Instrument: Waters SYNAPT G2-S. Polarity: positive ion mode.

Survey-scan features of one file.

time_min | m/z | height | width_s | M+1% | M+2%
7.07 | 267.1947 | 3.1e3 | 93 | - | -
7.07 | 209.1537 | 3.0e3 | 93 | - | -
7.07 | 213.1114 | 2.7e3 | 26 | - | -
7.07 | 264.1665 | 1.3e3 | 47 | - | -
7.07 | 167.1072 | 1.2e3 | 21 | - | -
7.07 | 161.0969 | 1.1e3 | 60 | - | -
7.15 | 257.1367 | 5.1e3 | 55 | - | -
7.15 | 269.1736 | 3.1e3 | 39 | - | -
7.15 | 220.2067 | 2.8e3 | 25 | - | -
7.15 | 179.0649 | 2.0e3 | 124 | - | -
7.15 | 147.1175 | 2.0e3 | 97 | - | -
7.15 | 477.2818 | 1.8e3 | 35 | - | -
7.15 | 283.1889 | 1.6e3 | 76 | - | -
7.15 | 155.1076 | 1.4e3 | 56 | - | -
7.15 | 401.2316 | 1.4e3 | 44 | - | -
7.21 | 415.2324 | 5.4e3 | 21 | - | -
7.21 | 149.1331 | 2.8e3 | 116 | - | -
7.21 | 207.1375 | 2.7e3 | 76 | - | -
7.21 | 140.0687 | 2.5e3 | 104 | - | -
7.21 | 151.1124 | 2.1e3 | 81 | - | -
7.21 | 179.1437 | 1.8e3 | 81 | - | -
7.21 | 165.1279 | 1.7e3 | 65 | - | -
7.21 | 323.1625 | 1.7e3 | 77 | - | -
7.21 | 433.2544 | 1.5e3 | 34 | - | -
7.21 | 339.1575 | 1.5e3 | 68 | - | -
7.21 | 135.0809 | 1.5e3 | 63 | - | -
7.30 | 393.2245 | 4.3e3 | 46 | - | -
7.30 | 227.1270 | 3.6e3 | 25 | - | -
7.30 | 275.1620 | 3.2e3 | 81 | - | -
7.30 | 137.9883 | 2.6e3 | 90 | - | -
7.30 | 193.1224 | 2.4e3 | 69 | - | -
7.30 | 230.1446 | 1.8e3 | 81 | - | -
7.30 | 199.1820 | 1.3e3 | 34 | - | -
7.30 | 363.2158 | 1.1e3 | 39 | - | -
7.36 | 118.0869 | 4.7e3 | 120 | - | -
7.36 | 223.1696 | 4.4e3 | 72 | - | -
7.36 | 121.1017 | 2.5e3 | 124 | - | -
7.36 | 234.2225 | 2.4e3 | 30 | - | -
7.36 | 377.2303 | 2.0e3 | 63 | - | -
7.36 | 163.1122 | 1.8e3 | 60 | - | -
7.36 | 281.2094 | 1.7e3 | 35 | - | -
7.36 | 153.1279 | 1.6e3 | 68 | - | -
7.36 | 227.1647 | 1.4e3 | 30 | - | -
7.36 | 373.1980 | 1.3e3 | 56 | - | -
7.36 | 183.1387 | 1.2e3 | 68 | - | -
7.36 | 403.2449 | 1.2e3 | 35 | - | -
7.36 | 389.1935 | 1.0e3 | 30 | - | -
7.42 | 544.3389 | 4.1e3 | 16 | - | -
7.42 | 233.1137 | 3.3e3 | 46 | - | -
7.42 | 135.1174 | 3.3e3 | 141 | - | -
7.42 | 247.1690 | 2.7e3 | 93 | - | -
7.42 | 107.0861 | 2.4e3 | 111 | - | -
7.42 | 211.1700 | 2.2e3 | 55 | - | -
7.42 | 352.2180 | 1.9e3 | 67 | - | -
7.42 | 281.2110 | 1.4e3 | 47 | - | -
7.42 | 111.0810 | 1.1e3 | 30 | - | -
7.42 | 790.6224 | 9.9e2 | 35 | - | -
7.50 | 289.1782 | 5.2e3 | 47 | - | -
7.50 | 351.1934 | 4.8e3 | 90 | 24 | -
7.50 | 175.1490 | 4.7e3 | 21 | - | -
7.50 | 385.2375 | 3.7e3 | 60 | - | -
7.50 | 193.1597 | 3.6e3 | 21 | - | -
7.50 | 159.1005 | 3.3e3 | 111 | - | -
7.50 | 463.3018 | 3.2e3 | 37 | - | -
7.50 | 133.1018 | 2.5e3 | 115 | - | -
7.50 | 421.2922 | 2.4e3 | 42 | - | -
7.50 | 542.3199 | 2.4e3 | 17 | - | -
7.50 | 189.1644 | 2.3e3 | 72 | - | -
7.50 | 149.0960 | 2.0e3 | 56 | - | -
7.50 | 566.3146 | 1.7e3 | 22 | - | -
7.50 | 317.1732 | 1.4e3 | 47 | - | -
7.50 | 369.2049 | 1.4e3 | 44 | - | -
7.50 | 203.1802 | 1.4e3 | 42 | - | -
7.50 | 278.2198 | 1.2e3 | 39 | - | -
7.56 | 365.1719 | 4.8e3 | 21 | - | -
7.56 | 327.2348 | 2.9e3 | 99 | - | -
7.56 | 349.1778 | 2.7e3 | 81 | - | -
7.56 | 383.2224 | 2.5e3 | 63 | - | -
7.56 | 238.2539 | 1.4e3 | 21 | - | -
7.56 | 187.1491 | 1.2e3 | 51 | - | -
7.65 | 195.1386 | 4.3e3 | 35 | - | -
7.65 | 225.1493 | 3.8e3 | 17 | - | -
7.65 | 275.2011 | 3.5e3 | 107 | - | -
7.65 | 247.1296 | 3.4e3 | 60 | - | -
7.65 | 163.1487 | 3.0e3 | 72 | - | -
7.65 | 191.1437 | 2.3e3 | 76 | - | -
7.65 | 194.1182 | 1.7e3 | 99 | - | -
7.65 | 607.3500 | 1.6e3 | 44 | - | -
7.71 | 253.2167 | 4.1e3 | 81 | - | -
7.71 | 199.1708 | 3.2e3 | 39 | - | -
7.71 | 309.1830 | 2.6e3 | 64 | - | -
7.71 | 343.2295 | 2.5e3 | 60 | - | -
7.71 | 610.3673 | 2.2e3 | 16 | - | -
7.71 | 197.1542 | 1.8e3 | 86 | - | -
7.71 | 167.1438 | 1.7e3 | 60 | - | -
7.71 | 347.2209 | 1.3e3 | 37 | - | -
7.71 | 241.1802 | 1.2e3 | 47 | - | -
7.71 | 273.1856 | 1.2e3 | 30 | - | -
7.71 | 125.0966 | 9.4e2 | 34 | - | -
7.79 | 356.2560 | 5.4e3 | 39 | - | -
7.79 | 277.1780 | 4.9e3 | 90 | 22 | -
7.79 | 650.4008 | 4.6e3 | 21 | - | -
7.79 | 173.0801 | 4.3e3 | 35 | - | -
7.79 | 580.3593 | 4.2e3 | 21 | 51 | -
7.79 | 172.1701 | 3.9e3 | 16 | - | -
7.79 | 311.2204 | 3.5e3 | 86 | - | -
7.79 | 518.3203 | 3.1e3 | 30 | 37 | -
7.79 | 391.1873 | 2.3e3 | 26 | - | -
7.79 | 334.2758 | 2.2e3 | 35 | - | -
7.79 | 181.1594 | 2.1e3 | 69 | - | -
7.79 | 262.2535 | 1.9e3 | 34 | - | -
7.79 | 233.1536 | 1.7e3 | 67 | - | -
7.86 | 264.0824 | 3.9e3 | 56 | - | -
7.86 | 237.1851 | 3.4e3 | 81 | - | -
7.86 | 674.3976 | 2.8e3 | 21 | - | -
7.86 | 367.1886 | 2.8e3 | 77 | - | -
7.86 | 638.4021 | 1.6e3 | 25 | - | -
7.86 | 559.3509 | 1.3e3 | 34 | - | -
7.86 | 195.1751 | 1.3e3 | 44 | - | -
7.92 | 133.0645 | 4.6e3 | 99 | - | -
7.92 | 361.2344 | 4.4e3 | 25 | - | -
7.92 | 423.2340 | 4.2e3 | 17 | - | -
7.92 | 568.3378 | 4.0e3 | 30 | - | -
7.92 | 620.3907 | 3.9e3 | 16 | - | -
7.92 | 324.2587 | 1.8e3 | 39 | - | -
7.92 | 409.2569 | 1.4e3 | 35 | - | -
7.92 | 235.2065 | 1.3e3 | 56 | - | -
8.00 | 217.1061 | 5.2e3 | 18 | - | -
8.00 | 307.2249 | 5.0e3 | 87 | - | -
8.00 | 292.3000 | 4.5e3 | 35 | - | -
8.00 | 736.4739 | 4.1e3 | 21 | - | -
8.00 | 544.3385 | 4.0e3 | 51 | - | -
8.00 | 307.1675 | 2.4e3 | 60 | - | -
8.00 | 545.3446 | 2.4e3 | 35 | - | -
8.00 | 309.2406 | 2.0e3 | 42 | - | -
8.00 | 290.2851 | 1.5e3 | 30 | - | -
8.06 | 379.2456 | 4.8e3 | 42 | - | -
8.06 | 235.1682 | 4.6e3 | 67 | - | -
8.06 | 654.4492 | 4.5e3 | 25 | - | -
8.06 | 278.0981 | 4.4e3 | 30 | - | -
8.06 | 471.3412 | 4.0e3 | 18 | - | -
8.06 | 632.9394 | 3.1e3 | 25 | - | -
8.06 | 740.4470 | 2.7e3 | 25 | - | -
8.06 | 678.4338 | 2.6e3 | 34 | - | -
8.06 | 359.2194 | 2.6e3 | 67 | - | -
8.06 | 269.2116 | 2.2e3 | 56 | - | -
8.06 | 680.4482 | 2.2e3 | 18 | - | -
8.06 | 161.1331 | 2.2e3 | 99 | - | -
8.06 | 690.4321 | 2.1e3 | 46 | - | -
8.06 | 137.1333 | 1.6e3 | 51 | - | -
8.06 | 391.2818 | 1.6e3 | 35 | - | -
8.15 | 638.4383 | 5.2e3 | 44 | - | -
8.15 | 105.0703 | 3.2e3 | 30 | - | -
8.15 | 213.1854 | 2.3e3 | 42 | - | -
8.15 | 335.3060 | 2.3e3 | 38 | - | -
8.21 | 705.4835 | 5.0e3 | 26 | - | -
8.21 | 773.5808 | 4.8e3 | 18 | - | -
8.21 | 753.4954 | 4.3e3 | 23 | - | -
8.21 | 681.4646 | 3.8e3 | 30 | - | -
8.21 | 547.3597 | 2.9e3 | 48 | - | -
8.21 | 613.4033 | 2.0e3 | 46 | - | -
8.29 | 664.4405 | 4.8e3 | 21 | - | -
8.29 | 622.4077 | 4.3e3 | 30 | - | -
8.29 | 719.4704 | 4.3e3 | 46 | - | -
8.29 | 171.1499 | 3.2e3 | 154 | - | -
8.29 | 345.2437 | 2.9e3 | 81 | - | -
8.29 | 461.2868 | 2.9e3 | 55 | - | -
8.29 | 361.2734 | 2.9e3 | 56 | - | -
8.29 | 325.1775 | 2.4e3 | 48 | - | -
8.29 | 282.2514 | 2.4e3 | 56 | - | -
8.29 | 692.4480 | 2.2e3 | 34 | - | -
8.29 | 191.1797 | 2.1e3 | 48 | - | -
8.29 | 341.2672 | 1.8e3 | 34 | - | -
8.36 | 497.3421 | 5.3e3 | 56 | - | -
8.36 | 335.1987 | 4.5e3 | 82 | - | -
8.36 | 559.3904 | 3.6e3 | 43 | - | -
8.36 | 419.2742 | 3.6e3 | 21 | - | -
8.36 | 259.1688 | 3.3e3 | 26 | - | -
8.36 | 265.2168 | 2.6e3 | 56 | - | -
8.36 | 436.3457 | 2.3e3 | 30 | - | -
8.36 | 310.2070 | 2.0e3 | 51 | - | -
8.42 | 546.3632 | 4.0e3 | 35 | - | -
8.42 | 417.2618 | 3.1e3 | 26 | - | -
8.42 | 413.2664 | 2.2e3 | 115 | - | -
8.50 | 401.2667 | 5.1e3 | 16 | - | -
8.50 | 531.3614 | 4.7e3 | 21 | - | -
8.50 | 489.3535 | 2.7e3 | 48 | - | -
8.57 | 534.3752 | 5.3e3 | 18 | - | -
8.57 | 664.4172 | 4.0e3 | 21 | - | -
8.57 | 305.2091 | 3.5e3 | 65 | - | -
8.57 | 384.3123 | 2.9e3 | 30 | - | -
8.57 | 256.6939 | 2.6e3 | 21 | - | -
8.57 | 307.7273 | 2.0e3 | 18 | - | -
8.65 | 315.1938 | 4.3e3 | 48 | - | -
8.65 | 369.2435 | 4.2e3 | 30 | - | -
8.65 | 599.3989 | 3.6e3 | 39 | - | -
8.65 | 261.2217 | 2.9e3 | 60 | - | -
8.65 | 385.2926 | 2.7e3 | 21 | - | -
8.71 | 124.9651 | 4.9e3 | 64 | - | -
8.71 | 353.2095 | 3.8e3 | 39 | - | -
8.71 | 750.5203 | 3.2e3 | 18 | - | -
8.71 | 708.4725 | 2.9e3 | 44 | - | -
8.71 | 711.4472 | 2.7e3 | 21 | - | -
8.80 | 115.9647 | 5.2e3 | 96 | - | -
8.80 | 653.4054 | 5.2e3 | 21 | - | -
8.80 | 263.1990 | 5.1e3 | 52 | - | -
8.80 | 159.1388 | 5.1e3 | 48 | - | -
8.80 | 555.3737 | 5.1e3 | 21 | - | -
8.80 | 241.2169 | 4.4e3 | 27 | - | -
8.80 | 613.4125 | 4.1e3 | 30 | - | -
8.80 | 203.1647 | 2.9e3 | 43 | - | -
8.86 | 706.4712 | 2.5e3 | 30 | - | -
8.92 | 607.3921 | 4.4e3 | 22 | - | -
9.01 | 307.2621 | 3.9e3 | 70 | - | -
9.01 | 801.6819 | 3.7e3 | 52 | - | -
9.22 | 645.3964 | 4.7e3 | 36 | - | -
9.31 | 798.5368 | 4.7e3 | 34 | - | -
9.31 | 109.1017 | 4.2e3 | 146 | - | -
9.37 | 399.3256 | 5.0e3 | 22 | - | -
9.37 | 381.3145 | 3.9e3 | 17 | - | -
9.52 | 670.4496 | 5.3e3 | 36 | - | -
9.52 | 583.3955 | 5.2e3 | 31 | - | -
9.67 | 733.4836 | 5.3e3 | 57 | - | -
9.73 | 694.5084 | 5.1e3 | 25 | - | -
9.81 | 679.4588 | 5.4e3 | 52 | - | -
9.81 | 764.0185 | 5.2e3 | 55 | - | -
9.81 | 810.5422 | 5.1e3 | 60 | - | -
9.81 | 809.5464 | 5.1e3 | 30 | - | -
9.81 | 840.5812 | 5.0e3 | 39 | - | -
9.88 | 601.5159 | 4.8e3 | 16 | - | -
9.94 | 709.5391 | 5.4e3 | 26 | - | -
9.94 | 803.5552 | 5.2e3 | 21 | - | -
10.02 | 847.5774 | 4.9e3 | 26 | - | -
10.02 | 772.5106 | 4.8e3 | 56 | - | -
10.02 | 760.9151 | 4.0e3 | 47 | - | -
10.08 | 796.5803 | 4.5e3 | 23 | - | -
10.08 | 794.5593 | 3.9e3 | 44 | - | -
10.17 | 581.4539 | 4.4e3 | 30 | - | -
10.31 | 809.5539 | 4.5e3 | 21 | - | -
10.31 | 818.5531 | 4.3e3 | 73 | - | -
10.31 | 758.6353 | 3.5e3 | 21 | - | -
10.31 | 730.4867 | 3.3e3 | 25 | - | -
10.38 | 759.0209 | 5.2e3 | 35 | - | -
10.38 | 756.9243 | 4.2e3 | 16 | - | -
10.38 | 579.3809 | 3.7e3 | 26 | - | -
10.38 | 679.4663 | 3.5e3 | 42 | - | -
10.38 | 748.0179 | 3.1e3 | 25 | - | -
10.44 | 665.4478 | 5.4e3 | 42 | - | -
10.44 | 831.5618 | 5.0e3 | 34 | - | -
10.44 | 718.8992 | 4.7e3 | 26 | - | -
10.44 | 760.0094 | 4.5e3 | 39 | - | -
10.44 | 812.5566 | 4.4e3 | 39 | - | -
10.52 | 835.5654 | 5.3e3 | 51 | 70 | -
10.52 | 735.9917 | 5.2e3 | 17 | - | -
10.52 | 743.4947 | 5.1e3 | 26 | - | -
10.52 | 722.6452 | 4.9e3 | 46 | - | -
10.52 | 764.5247 | 3.8e3 | 51 | - | -
10.58 | 805.5319 | 4.1e3 | 39 | - | -
10.58 | 792.5282 | 4.0e3 | 51 | - | -
10.58 | 655.4536 | 3.9e3 | 21 | - | -
10.58 | 755.5928 | 3.8e3 | 21 | - | -
10.67 | 750.7246 | 4.7e3 | 17 | - | -
10.67 | 700.4707 | 4.5e3 | 56 | - | -
10.67 | 718.5093 | 4.0e3 | 30 | - | -
10.73 | 734.0017 | 5.1e3 | 25 | - | -
10.73 | 771.5352 | 4.9e3 | 46 | - | -
10.73 | 751.7155 | 3.9e3 | 17 | - | -
10.73 | 742.3208 | 3.7e3 | 38 | - | -
10.73 | 709.9836 | 3.1e3 | 39 | - | -
10.81 | 726.4948 | 4.9e3 | 51 | - | -
10.81 | 743.1102 | 4.1e3 | 16 | - | -
10.81 | 727.4839 | 4.0e3 | 51 | - | -
10.81 | 762.5178 | 3.6e3 | 97 | - | -
10.81 | 662.4640 | 3.6e3 | 21 | - | -
10.81 | 790.6197 | 3.2e3 | 60 | - | -
10.87 | 695.4716 | 5.3e3 | 25 | - | -
10.87 | 676.4601 | 5.3e3 | 72 | - | -
10.87 | 801.5344 | 5.2e3 | 72 | - | -
10.87 | 797.5450 | 4.8e3 | 64 | - | -
10.87 | 712.5868 | 4.7e3 | 59 | - | -
10.87 | 762.5375 | 4.3e3 | 25 | - | -
10.87 | 800.5679 | 3.5e3 | 33 | - | -
10.87 | 722.9935 | 3.3e3 | 38 | - | -
10.94 | 689.4698 | 4.6e3 | 21 | - | -
10.94 | 810.5578 | 3.7e3 | 21 | - | -
10.94 | 686.2874 | 3.7e3 | 21 | - | -
10.94 | 719.9887 | 2.9e3 | 26 | - | -
11.02 | 783.5321 | 5.4e3 | 67 | - | -
11.02 | 698.4697 | 5.1e3 | 65 | - | -
11.02 | 754.6287 | 4.4e3 | 56 | - | -
11.02 | 677.4729 | 4.3e3 | 76 | - | -
11.02 | 666.4517 | 3.9e3 | 30 | - | -
11.02 | 669.4584 | 3.9e3 | 51 | - | -
11.02 | 619.4226 | 2.9e3 | 43 | - | -
11.08 | 842.5741 | 4.4e3 | 38 | - | -
11.08 | 827.5566 | 3.6e3 | 64 | - | -
11.08 | 746.6028 | 3.5e3 | 38 | - | -
11.08 | 718.4820 | 3.3e3 | 73 | - | -
11.16 | 789.5178 | 4.7e3 | 33 | - | -
11.16 | 681.4610 | 3.4e3 | 47 | - | -
11.16 | 691.4512 | 3.1e3 | 35 | - | -
11.16 | 771.0271 | 2.7e3 | 35 | - | -
11.22 | 714.4918 | 5.3e3 | 42 | - | -
11.22 | 809.5539 | 3.9e3 | 30 | - | -
11.22 | 765.6190 | 3.8e3 | 33 | - | -
11.31 | 781.5298 | 5.3e3 | 59 | - | -
11.31 | 711.4835 | 4.9e3 | 38 | - | -
11.31 | 841.5633 | 4.1e3 | 35 | - | -
11.31 | 812.5603 | 3.8e3 | 30 | - | -
11.31 | 755.5016 | 3.8e3 | 42 | - | -
11.37 | 810.5561 | 4.5e3 | 21 | - | -
11.37 | 791.5253 | 4.5e3 | 33 | - | -
11.37 | 760.5064 | 4.2e3 | 35 | - | -
11.37 | 796.5350 | 4.0e3 | 54 | - | -
11.37 | 843.5662 | 3.3e3 | 37 | - | -
11.37 | 826.5637 | 2.9e3 | 38 | - | -
11.43 | 710.5589 | 4.8e3 | 118 | - | -
11.43 | 682.5243 | 4.6e3 | 26 | - | -
11.43 | 794.5571 | 4.4e3 | 42 | - | -
11.43 | 748.5026 | 4.4e3 | 77 | - | -
11.43 | 776.5818 | 2.9e3 | 54 | - | -
11.51 | 782.5278 | 4.7e3 | 38 | - | -
11.51 | 600.5011 | 4.7e3 | 30 | - | -
11.51 | 800.6134 | 4.4e3 | 96 | - | -
11.51 | 756.5098 | 4.3e3 | 30 | - | -
11.51 | 761.5637 | 3.5e3 | 52 | - | -
11.51 | 784.6329 | 3.0e3 | 59 | - | -
11.57 | 735.4945 | 4.3e3 | 50 | - | -
11.57 | 789.5065 | 4.3e3 | 30 | - | -
11.57 | 766.5357 | 4.1e3 | 26 | - | -
11.57 | 843.5918 | 4.1e3 | 21 | - | -
11.57 | 742.4943 | 4.0e3 | 29 | - | -
11.57 | 745.5306 | 3.6e3 | 34 | - | -
11.57 | 714.5001 | 2.7e3 | 29 | - | -
11.66 | 749.4988 | 5.1e3 | 102 | - | -
11.66 | 728.5729 | 4.9e3 | 76 | - | -
11.66 | 767.5296 | 3.9e3 | 54 | - | -
11.66 | 823.5519 | 3.8e3 | 88 | - | -
11.66 | 753.5645 | 3.7e3 | 35 | - | -
11.66 | 819.5411 | 3.3e3 | 30 | - | -
11.66 | 840.5668 | 2.8e3 | 38 | - | -
11.66 | 802.5862 | 2.3e3 | 29 | - | -
11.72 | 736.4953 | 4.8e3 | 80 | - | -
11.72 | 747.6131 | 3.7e3 | 109 | - | -
11.72 | 813.5333 | 3.0e3 | 21 | - | -
11.72 | 703.4957 | 3.0e3 | 26 | - | -
11.80 | 789.5305 | 5.4e3 | 76 | - | -
11.80 | 755.5091 | 5.3e3 | 59 | - | -
11.80 | 747.5128 | 5.0e3 | 54 | - | -
11.80 | 772.5153 | 4.9e3 | 43 | - | -
11.80 | 835.5903 | 4.2e3 | 21 | - | -
11.80 | 776.5503 | 4.0e3 | 111 | - | -
11.80 | 784.5317 | 4.0e3 | 106 | - | -
11.80 | 690.5801 | 3.7e3 | 24 | - | -
11.80 | 685.5501 | 3.3e3 | 29 | - | -
11.80 | 696.5693 | 3.1e3 | 42 | - | -
11.80 | 812.5413 | 2.3e3 | 68 | - | -
11.86 | 765.5135 | 5.1e3 | 84 | - | -
12.00 | 787.5393 | 5.4e3 | 143 | - | -
12.00 | 723.5317 | 4.3e3 | 50 | - | -
12.06 | 770.5300 | 4.4e3 | 89 | - | -
12.06 | 744.5055 | 4.0e3 | 89 | - | -
12.06 | 830.5628 | 3.9e3 | 122 | - | -
12.06 | 742.5832 | 3.6e3 | 42 | - | -
12.06 | 810.5432 | 3.6e3 | 29 | - | -
12.06 | 821.5634 | 3.0e3 | 59 | - | -
12.06 | 708.5841 | 2.7e3 | 42 | - | -
12.15 | 170.0971 | 5.3e3 | 233 | - | -
12.15 | 706.5761 | 4.7e3 | 109 | - | -
12.15 | 829.5707 | 4.6e3 | 33 | - | -
12.15 | 698.6038 | 4.4e3 | 106 | - | -
12.15 | 754.5231 | 3.4e3 | 24 | - | -
12.15 | 805.5333 | 3.2e3 | 47 | - | -
12.15 | 700.4724 | 2.4e3 | 33 | - | -
12.21 | 744.5903 | 5.4e3 | 29 | 58 | -
12.21 | 715.5115 | 5.2e3 | 45 | - | -
12.21 | 730.4999 | 5.0e3 | 59 | - | -
12.21 | 783.5434 | 4.6e3 | 26 | - | -
12.21 | 785.6521 | 4.4e3 | 122 | - | -
12.21 | 768.5204 | 3.9e3 | 54 | - | -
12.21 | 766.6337 | 3.8e3 | 72 | - | -
12.21 | 712.6039 | 3.7e3 | 29 | - | -
12.21 | 761.5403 | 3.6e3 | 50 | - | -
12.21 | 766.5783 | 3.1e3 | 29 | - | -
12.21 | 741.5465 | 2.6e3 | 59 | - | -
12.21 | 727.5881 | 2.6e3 | 29 | - | -
12.29 | 722.6024 | 5.2e3 | 50 | - | -
12.29 | 721.5528 | 5.1e3 | 43 | - | -
12.29 | 714.6055 | 3.9e3 | 43 | - | -
12.29 | 698.4767 | 3.7e3 | 26 | - | -
12.29 | 811.6628 | 3.7e3 | 29 | - | -
12.29 | 693.5498 | 3.5e3 | 17 | - | -
12.29 | 795.5286 | 3.5e3 | 50 | - | -
12.29 | 731.6023 | 3.1e3 | 21 | - | -
12.29 | 722.4876 | 3.0e3 | 47 | - | -
12.29 | 743.5566 | 2.9e3 | 47 | - | -
12.29 | 839.5717 | 2.8e3 | 47 | - | -
12.29 | 729.4847 | 2.7e3 | 59 | - | -
12.35 | 773.5022 | 5.4e3 | 50 | 68 | -
12.35 | 742.5524 | 3.6e3 | 17 | - | -
